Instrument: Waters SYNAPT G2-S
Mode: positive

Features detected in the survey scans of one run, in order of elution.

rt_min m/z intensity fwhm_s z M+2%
13.72 523.355 3.1e2 17 - -
13.72 661.489 3.1e2 17 - -
13.72 183.120 2.5e2 15 - -
13.75 200.088 4.4e2 114 - -
13.75 457.302 4.0e2 44 - -
13.75 220.116 3.6e2 31 - -
13.75 597.100 2.7e2 32 - -
13.75 721.537 2.3e2 17 - -
13.75 261.129 2.1e2 15 - -
13.79 467.385 3.5e2 42 - -
13.79 177.072 2.8e2 30 - -
13.79 737.483 2.5e2 17 - -
13.79 223.165 2.1e2 17 - -
13.82 176.113 3.8e2 72 - -
13.82 150.060 3.4e2 21 - -
13.82 841.326 3.2e2 26 - -
13.82 257.148 3.1e2 30 - -
13.82 182.131 3.0e2 23 - -
13.82 250.177 2.6e2 15 - -
13.85 227.101 3.8e2 17 - -
13.85 430.395 3.3e2 45 - -
13.85 166.105 3.1e2 25 - -
13.91 215.101 4.5e2 71 - -
13.91 154.091 4.5e2 55 - -
13.91 93.038 4.2e2 55 - -
13.91 138.060 4.1e2 89 - -
13.91 207.119 4.0e2 21 - -
13.91 160.082 3.9e2 23 - -
13.91 102.947 3.8e2 90 - -
13.91 751.601 3.8e2 57 - -
13.91 270.145 3.5e2 21 - -
13.91 195.156 3.5e2 21 - -
13.91 326.379 3.0e2 31 - -
13.91 147.073 2.6e2 47 - -
13.91 311.200 2.5e2 26 - -
13.94 548.440 4.4e2 23 - -
13.94 273.167 4.1e2 23 - -
13.94 275.163 3.5e2 58 - -
13.94 127.080 3.3e2 26 - -
13.94 606.490 2.4e2 17 - -
13.98 355.073 4.4e2 34 - -
13.98 241.117 4.2e2 66 - -
13.98 761.613 3.3e2 11 - -
13.98 111.048 3.2e2 46 - -
13.98 747.549 3.2e2 21 - -
13.98 350.258 2.9e2 30 - -
14.01 427.288 4.2e2 41 - -
14.01 721.554 3.5e2 13 - -
14.01 185.075 3.0e2 21 - -
14.01 481.322 3.0e2 17 - -
14.01 607.484 2.7e2 21 - -
14.04 704.574 3.8e2 72 - -
14.04 113.083 3.0e2 13 - -
14.08 150.082 4.6e2 35 - -
14.08 152.096 4.3e2 29 - -
14.08 322.182 3.9e2 17 - -
14.08 703.578 3.9e2 19 - -
14.08 162.071 3.8e2 29 - -
14.08 228.121 3.8e2 39 - -
14.08 373.189 2.9e2 17 - -
14.08 281.050 2.6e2 26 - -
14.08 96.061 2.4e2 21 - -
14.13 249.182 4.4e2 15 - -
14.13 139.080 4.0e2 48 - -
14.13 114.084 3.5e2 27 - -
14.13 96.049 3.3e2 21 - -
14.13 523.489 3.0e2 15 - -
14.13 272.162 3.0e2 15 - -
14.13 82.058 2.6e2 17 - -
14.13 332.332 2.4e2 22 - -
14.17 169.103 4.3e2 15 - -
14.17 395.218 3.8e2 25 - -
14.17 402.365 2.9e2 21 - -
14.17 1019.266 2.5e2 22 - -
14.17 686.230 2.3e2 21 - -
14.17 733.597 2.0e2 22 - -
14.20 668.520 4.4e2 15 - -
14.20 220.115 3.0e2 17 - -
14.20 483.375 3.0e2 16 - -
14.20 467.283 2.9e2 17 - -
14.20 156.125 2.5e2 18 - -
14.20 255.132 2.4e2 15 - -
14.23 141.953 4.5e2 13 - -
14.23 703.517 4.5e2 34 - -
14.23 312.327 4.4e2 54 - -
14.23 789.626 4.1e2 11 1 -
14.23 419.323 4.0e2 98 - -
14.23 137.085 2.9e2 25 - -
14.23 476.180 2.5e2 27 - -
14.25 693.537 4.0e2 15 - -
14.25 506.197 4.0e2 33 - -
14.25 200.858 3.7e2 16 - -
14.29 425.332 4.2e2 35 - -
14.29 597.248 3.8e2 22 - -
14.29 381.183 3.6e2 28 - -
14.29 197.123 3.4e2 46 - -
14.29 994.825 2.9e2 14 - -
14.34 490.222 4.2e2 52 - -
14.34 174.932 3.6e2 11 - -
14.34 142.090 2.2e2 11 - -
14.38 565.329 4.1e2 13 - -
14.38 785.307 3.4e2 27 - -
14.38 993.820 2.7e2 17 - -
14.40 135.073 3.3e2 15 - -
14.42 603.546 4.4e2 28 - -
14.42 232.808 3.9e2 15 - -
14.42 946.244 3.7e2 20 - -
14.42 241.066 3.4e2 20 - -
14.42 689.564 3.4e2 19 - -
14.42 171.094 3.2e2 13 - -
14.42 139.909 2.8e2 13 - -
14.42 597.103 2.5e2 10 - -
14.45 757.572 4.3e2 12 - -
14.45 378.904 4.1e2 15 - -
14.45 158.958 3.3e2 9 - -
14.45 627.238 3.3e2 27 - -
14.45 162.083 3.0e2 16 - -
14.45 691.537 2.9e2 13 - -
14.47 577.466 4.0e2 9 - -
14.47 154.129 3.3e2 19 - -
14.47 274.873 3.3e2 13 - -
14.47 610.202 2.6e2 16 - -
14.50 841.323 4.1e2 16 - -
14.50 214.104 3.7e2 10 - -
14.55 146.064 4.5e2 15 - -
14.55 145.948 3.8e2 11 - -
14.55 119.053 3.7e2 19 - -
14.55 164.076 3.4e2 25 - -
14.55 247.165 3.3e2 20 - -
14.55 205.140 2.2e2 13 - -
14.55 133.968 2.2e2 13 - -
14.59 219.156 4.6e2 33 - -
14.59 435.208 3.2e2 37 - -
14.59 176.113 2.7e2 10 - -
14.59 327.202 2.0e2 25 - -
14.62 186.895 4.4e2 6 - -
14.62 82.006 4.3e2 13 - -
14.62 503.216 3.9e2 16 - -
14.62 98.979 3.6e2 13 - -
14.62 143.991 2.9e2 13 - -
14.65 116.968 3.8e2 10 - -
14.69 138.966 4.5e2 15 - -
14.85 217.855 3.3e2 8 - -
